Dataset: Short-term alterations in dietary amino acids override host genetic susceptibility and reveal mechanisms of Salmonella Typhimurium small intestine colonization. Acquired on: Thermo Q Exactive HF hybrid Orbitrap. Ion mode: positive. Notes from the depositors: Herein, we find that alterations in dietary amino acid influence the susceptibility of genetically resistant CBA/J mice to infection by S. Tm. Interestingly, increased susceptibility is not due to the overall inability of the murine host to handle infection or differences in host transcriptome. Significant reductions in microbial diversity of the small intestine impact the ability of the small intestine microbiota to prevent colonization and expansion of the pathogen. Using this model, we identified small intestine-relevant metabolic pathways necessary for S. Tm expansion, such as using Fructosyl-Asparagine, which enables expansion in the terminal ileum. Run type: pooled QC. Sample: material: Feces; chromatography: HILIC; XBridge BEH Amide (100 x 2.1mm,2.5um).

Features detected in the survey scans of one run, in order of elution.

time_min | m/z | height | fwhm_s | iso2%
7.92 | 605.2674 | 5.8e5 | 5 | -
7.93 | 333.1919 | 1.3e6 | 4 | -
7.93 | 162.0761 | 1.3e6 | 5 | -
7.93 | 492.7435 | 8.6e5 | 8 | -
7.93 | 199.0826 | 1.7e6 | 4 | -
7.93 | 374.2032 | 1.1e6 | 5 | -
7.93 | 200.1030 | 9.2e5 | 4 | -
7.93 | 365.1053 | 5.7e5 | 19 | -
7.93 | 396.1852 | 4.6e5 | 4 | -
7.94 | 198.1237 | 1.8e6 | 1 | -
7.94 | 492.2417 | 1.8e6 | 8 | -
7.94 | 247.0577 | 5.5e5 | 4 | -
7.94 | 167.1179 | 5.1e5 | 7 | -
7.94 | 292.1501 | 4.2e5 | 6 | -
7.95 | 314.1093 | 1.3e6 | 6 | -
7.95 | 486.2210 | 6.3e5 | 3 | -
7.95 | 219.0976 | 1.2e6 | 5 | -
7.95 | 360.1875 | 4.8e5 | 6 | -
7.96 | 104.1070 | 1.6e6 | 6 | -
7.96 | 515.2475 | 1.0e6 | 3 | -
7.96 | 303.1450 | 7.9e5 | 5 | -
7.97 | 515.2129 | 1.4e6 | 3 | -
7.97 | 591.3499 | 9.4e5 | 5 | -
7.97 | 368.2290 | 8.8e5 | 6 | -
7.97 | 280.0919 | 2.3e6 | 5 | -
7.97 | 184.0733 | 4.6e5 | 6 | -
7.98 | 356.1814 | 8.8e5 | 5 | -
7.98 | 189.0870 | 5.4e5 | 6 | -
7.98 | 259.1071 | 5.4e5 | 5 | -
7.98 | 598.3921 | 3.9e5 | 5 | -
7.98 | 398.2032 | 4.2e5 | 8 | -
7.99 | 543.2424 | 9.9e5 | 6 | -
7.99 | 252.1707 | 5.4e5 | 6 | -
8.00 | 199.1271 | 2.7e6 | 2 | -
8.00 | 430.3022 | 4.4e5 | 6 | -
8.00 | 154.1339 | 3.2e6 | 3 | -
8.01 | 294.1811 | 2.6e6 | 5 | -
8.01 | 199.1271 | 3.1e6 | 3 | -
8.01 | 517.2996 | 4.2e5 | 3 | -
8.01 | 733.9047 | 4.0e5 | 6 | -
8.02 | 74.0964 | 3.5e6 | 55 | -
8.02 | 116.0341 | 9.9e5 | 5 | -
8.02 | 112.0868 | 8.7e5 | 1 | -
8.02 | 490.1916 | 4.8e5 | 15 | -
8.02 | 564.2133 | 4.6e5 | 7 | -
8.02 | 87.0557 | 1.4e6 | 3 | -
8.02 | 359.2399 | 1.1e6 | 5 | -
8.02 | 155.0427 | 8.9e5 | 5 | -
8.02 | 357.2494 | 8.4e5 | 30 | -
8.02 | 859.4120 | 5.3e5 | 6 | -
8.02 | 184.1081 | 4.9e5 | 5 | -
8.03 | 515.3551 | 6.6e5 | 4 | -
8.04 | 322.1872 | 2.7e6 | 5 | -
8.04 | 118.0861 | 8.1e5 | 75 | -
8.04 | 320.1451 | 5.9e5 | 5 | -
8.04 | 900.4452 | 4.6e5 | 3 | -
8.04 | 361.1721 | 1.5e6 | 6 | -
8.04 | 359.2650 | 1.7e6 | 7 | -
8.04 | 366.2134 | 4.1e5 | 20 | -
8.06 | 177.0870 | 2.4e6 | 4 | -
8.06 | 182.0925 | 2.2e6 | 2 | -
8.06 | 362.1859 | 7.9e5 | 5 | -
8.06 | 345.2243 | 6.4e5 | 5 | -
8.07 | 231.1452 | 1.2e6 | 6 | -
8.08 | 182.0925 | 2.6e6 | 2 | -
8.08 | 411.2349 | 9.6e5 | 5 | -
8.09 | 795.4719 | 1.3e6 | 6 | -
8.09 | 340.1978 | 7.3e5 | 5 | -
8.10 | 269.1607 | 2.0e6 | 5 | -
8.10 | 398.2397 | 2.6e6 | 6 | -
8.10 | 113.0838 | 4.1e5 | 5 | -
8.11 | 204.0980 | 2.3e6 | 2 | -
8.11 | 304.1502 | 8.0e5 | 5 | -
8.11 | 83.0609 | 7.9e5 | 6 | -
8.11 | 226.0798 | 4.9e5 | 5 | -
8.12 | 343.1975 | 5.9e5 | 5 | -
8.12 | 230.1136 | 3.6e6 | 5 | -
8.12 | 301.1142 | 4.2e5 | 6 | -
8.13 | 393.2858 | 5.4e5 | 6 | -
8.13 | 319.1400 | 2.3e6 | 5 | -
8.14 | 333.1919 | 1.0e6 | 5 | -
8.14 | 221.1133 | 1.1e6 | 5 | -
8.14 | 402.1983 | 4.4e5 | 6 | -
8.14 | 462.2193 | 5.0e5 | 7 | -
8.15 | 508.2614 | 5.1e5 | 5 | -
8.15 | 159.0765 | 3.5e6 | 5 | -
8.15 | 198.0850 | 5.2e5 | 5 | -
8.15 | 501.3395 | 4.2e5 | 6 | -
8.16 | 326.1822 | 1.4e6 | 7 | -
8.16 | 293.1895 | 5.7e5 | 5 | -
8.16 | 438.2542 | 9.2e5 | 8 | -
8.18 | 585.3718 | 1.2e6 | 6 | -
8.18 | 322.1431 | 1.1e6 | 7 | 5
8.18 | 334.1607 | 6.8e5 | 6 | -
8.18 | 876.5260 | 5.0e5 | 7 | -
8.18 | 473.3083 | 7.6e5 | 6 | -
8.19 | 876.0244 | 5.4e5 | 6 | -
8.19 | 162.0761 | 2.9e6 | 10 | -
8.19 | 375.1918 | 4.8e5 | 5 | -
8.20 | 260.1969 | 3.1e6 | 6 | -
8.20 | 229.1297 | 3.1e6 | 7 | -
8.20 | 509.2721 | 8.1e5 | 5 | -
8.20 | 692.3725 | 6.9e5 | 6 | -
8.21 | 319.1612 | 6.0e5 | 7 | -
8.21 | 642.3511 | 4.8e5 | 5 | -
8.21 | 276.1190 | 1.1e6 | 18 | -
8.21 | 380.1243 | 4.2e5 | 5 | -
8.21 | 274.1033 | 4.0e5 | 6 | -
8.21 | 405.1980 | 1.9e6 | 5 | -
8.21 | 735.2528 | 6.5e5 | 4 | -
8.21 | 501.1939 | 5.2e5 | 5 | -
8.22 | 195.0864 | 1.3e6 | 5 | -
8.22 | 345.1768 | 5.2e5 | 8 | -
8.22 | 456.2074 | 5.1e5 | 20 | -
8.22 | 275.2158 | 4.5e5 | 4 | -
8.22 | 379.1210 | 2.8e6 | 6 | -
8.23 | 709.3513 | 8.5e5 | 5 | 9
8.23 | 81.0340 | 4.2e5 | 5 | -
8.23 | 274.2124 | 3.1e6 | 5 | -
8.23 | 374.1656 | 2.6e6 | 5 | 4
8.23 | 357.1390 | 1.0e6 | 5 | -
8.24 | 288.2280 | 2.0e6 | 5 | -
8.24 | 678.3818 | 6.5e5 | 6 | -
8.24 | 144.6178 | 1.5e6 | 5 | -
8.24 | 721.2370 | 5.0e5 | 5 | -
8.24 | 465.2081 | 4.5e5 | 5 | -
8.24 | 263.1237 | 4.2e5 | 8 | -
8.24 | 664.3655 | 4.1e5 | 4 | -
8.25 | 179.1027 | 7.5e5 | 5 | -
8.25 | 536.2185 | 2.1e6 | 4 | -
8.25 | 308.0909 | 1.1e6 | 4 | -
8.25 | 365.1740 | 4.8e5 | 6 | -
8.25 | 460.3127 | 4.3e5 | 6 | -
8.25 | 219.0976 | 3.3e6 | 4 | -
8.25 | 545.3041 | 1.5e6 | 4 | -
8.25 | 310.0953 | 1.1e6 | 5 | -
8.25 | 385.2555 | 7.7e5 | 29 | -
8.25 | 663.8631 | 7.3e5 | 4 | -
8.25 | 302.1709 | 7.0e5 | 4 | -
8.25 | 488.3079 | 5.8e5 | 5 | -
8.25 | 362.1553 | 4.1e5 | 5 | -
8.26 | 359.2399 | 3.0e6 | 4 | -
8.26 | 216.0632 | 2.7e6 | 5 | -
8.26 | 522.2028 | 1.6e6 | 5 | 5
8.26 | 389.2504 | 6.8e5 | 5 | -
8.26 | 446.2971 | 6.1e5 | 5 | -
8.27 | 144.0656 | 1.8e6 | 6 | -
8.27 | 97.0286 | 1.4e6 | 5 | -
8.27 | 109.0284 | 5.0e5 | 6 | -
8.27 | 85.0288 | 2.0e6 | 5 | -
8.27 | 145.0496 | 1.7e6 | 6 | -
8.27 | 238.1550 | 8.3e5 | 6 | -
8.28 | 202.0686 | 1.4e6 | 4 | -
8.28 | 127.0389 | 9.7e5 | 6 | -
8.28 | 516.3140 | 7.5e5 | 5 | -
8.28 | 434.2396 | 4.3e5 | 4 | -
8.28 | 540.3140 | 4.1e5 | 4 | -
8.28 | 317.2183 | 2.9e6 | 4 | -
8.28 | 532.2877 | 2.4e6 | 4 | 3
8.28 | 345.2243 | 2.2e6 | 5 | -
8.28 | 414.2709 | 6.8e5 | 11 | -
8.28 | 416.2865 | 5.2e5 | 4 | -
8.28 | 501.3141 | 4.8e5 | 4 | -
8.28 | 617.3615 | 4.4e5 | 4 | -
8.28 | 545.3291 | 4.3e5 | 5 | -
8.29 | 612.8563 | 3.2e6 | 4 | -
8.29 | 301.1505 | 4.4e5 | 8 | -
8.29 | 375.1866 | 4.2e5 | 8 | -
8.31 | 177.0871 | 1.4e6 | 6 | -
8.31 | 219.1340 | 1.5e6 | 4 | -
8.32 | 908.4467 | 8.1e5 | 8 | -
8.32 | 445.7820 | 7.0e5 | 6 | -
8.32 | 402.2709 | 5.7e5 | 8 | -
8.32 | 373.2556 | 4.3e5 | 5 | -
8.32 | 417.2454 | 6.8e5 | 7 | -
8.32 | 306.1294 | 5.3e5 | 5 | -
8.32 | 383.2035 | 7.3e5 | 11 | -
8.33 | 251.0696 | 8.7e5 | 5 | -
8.33 | 541.1555 | 5.5e5 | 5 | -
8.33 | 388.1824 | 7.3e5 | 5 | -
8.33 | 110.0712 | 4.6e5 | 7 | -
8.34 | 732.8391 | 1.5e6 | 6 | -
8.34 | 474.2922 | 6.7e5 | 5 | -
8.34 | 410.1649 | 4.0e5 | 5 | -
8.34 | 205.0820 | 1.8e6 | 6 | -
8.35 | 249.1081 | 1.8e6 | 6 | -
8.35 | 155.0927 | 1.5e6 | 7 | -
8.35 | 347.1559 | 1.1e6 | 9 | -
8.35 | 304.1002 | 8.7e5 | 15 | -
8.35 | 318.1294 | 5.7e5 | 11 | -
8.35 | 708.8773 | 9.1e5 | 6 | -
8.35 | 371.2400 | 5.0e5 | 8 | -
8.36 | 231.0976 | 2.3e6 | 6 | -
8.36 | 732.3376 | 1.9e6 | 5 | -
8.36 | 453.2454 | 8.6e5 | 11 | -
8.36 | 137.6100 | 6.8e5 | 5 | -
8.36 | 564.3319 | 4.7e5 | 4 | -
8.37 | 277.1029 | 1.9e6 | 6 | -
8.37 | 340.1978 | 1.6e6 | 6 | -
8.37 | 709.3790 | 8.3e5 | 5 | -
